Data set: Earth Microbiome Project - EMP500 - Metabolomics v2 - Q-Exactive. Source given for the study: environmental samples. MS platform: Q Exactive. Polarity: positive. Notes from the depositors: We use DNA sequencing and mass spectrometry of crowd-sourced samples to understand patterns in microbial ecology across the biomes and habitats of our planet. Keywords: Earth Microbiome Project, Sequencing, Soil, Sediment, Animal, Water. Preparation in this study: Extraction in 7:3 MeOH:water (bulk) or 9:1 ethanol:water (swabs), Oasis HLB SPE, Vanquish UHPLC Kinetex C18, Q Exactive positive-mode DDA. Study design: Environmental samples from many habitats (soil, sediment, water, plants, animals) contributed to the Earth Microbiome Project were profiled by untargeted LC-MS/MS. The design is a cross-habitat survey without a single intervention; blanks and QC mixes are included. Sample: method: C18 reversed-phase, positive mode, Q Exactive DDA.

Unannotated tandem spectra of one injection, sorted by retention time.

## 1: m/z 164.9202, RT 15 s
62.982 33
125.112 2
164.920 100

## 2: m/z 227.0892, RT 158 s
56.910 4
56.913 5
65.074 4
86.097 15
90.977 100
141.052 13
227.089 77

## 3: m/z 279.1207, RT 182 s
65.936 3
86.097 4
95.086 4
97.074 3
124.087 7
149.023 8
156.011 4
179.844 3
191.104 11
204.043 12
233.115 6
261.147 4
279.120 100

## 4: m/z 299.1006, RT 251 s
50.925 3
104.107 4
239.079 41
269.090 41
299.100 100

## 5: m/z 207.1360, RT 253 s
70.065 13
80.948 6
85.029 7
119.086 11
123.117 6
126.091 5
165.128 6
207.136 100

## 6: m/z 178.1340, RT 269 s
58.066 5
91.054 3
107.085 1
119.049 15
178.135 100

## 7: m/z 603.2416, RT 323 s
80.009 5
95.085 9
154.028 6
163.147 6
176.985 6
191.179 43
194.974 18
208.800 6
212.984 10
314.099 8
345.176 7
505.275 100

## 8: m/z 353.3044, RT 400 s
55.055 26
57.070 27
67.055 30
69.070 61
81.070 49
83.086 53
95.085 60
97.101 38
107.085 26
109.101 44
121.101 40
135.117 28
149.132 25
353.309 100

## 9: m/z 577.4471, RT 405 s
70.065 100
112.087 21
114.103 1
127.050 1
577.448 10

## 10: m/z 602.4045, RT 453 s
57.898 6
81.070 8
114.055 8
126.022 9
133.101 8
139.912 8
147.117 16
184.073 13
409.398 7
469.794 8
482.363 15
494.443 9
602.405 100

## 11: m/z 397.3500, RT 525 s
69.070 100
81.070 85
83.086 53
93.069 41
95.086 86
109.101 73
123.117 46
135.117 61
162.008 45
181.900 47
259.169 58
379.301 57
385.096 52
387.732 47

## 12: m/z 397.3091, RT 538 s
57.070 6
69.070 10
81.070 9
83.086 8
85.101 7
95.085 23
107.085 11
108.955 7
109.101 18
123.116 8
133.101 14
177.091 7
379.341 9
397.307 100

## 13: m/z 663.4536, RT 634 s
57.070 28
59.967 2
105.887 2
148.876 2
327.079 26
372.666 2
383.141 39
439.203 59
495.266 100
527.082 3
551.328 34
607.389 14

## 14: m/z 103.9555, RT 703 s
60.081 3
62.929 100
103.956 2

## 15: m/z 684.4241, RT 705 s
77.921 5
80.999 5
145.185 6
169.986 11
320.090 100
320.197 6
334.106 41
374.446 6
445.932 7
684.425 19

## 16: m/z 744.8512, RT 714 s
64.978 55
90.976 6
200.952 100
226.952 6
281.056 4
336.927 23
404.914 8
611.032 4

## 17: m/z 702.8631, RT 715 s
74.057 6
90.976 41
91.870 8
158.964 51
226.951 100
362.926 11
603.054 8

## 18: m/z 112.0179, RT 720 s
70.942 100
79.997 1
88.004 2
88.952 67
89.002 49
95.060 1
97.010 1
98.007 20
106.963 18
107.012 1

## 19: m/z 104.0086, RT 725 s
58.066 3
60.958 1
60.987 5
62.929 42
78.997 15
97.008 100
99.003 7

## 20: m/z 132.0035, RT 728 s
62.929 16
72.937 100
73.029 3
88.004 12
89.002 5
90.903 18
90.948 65
97.009 8
99.003 20
108.958 18
113.964 66
115.964 2
121.966 13
122.019 42
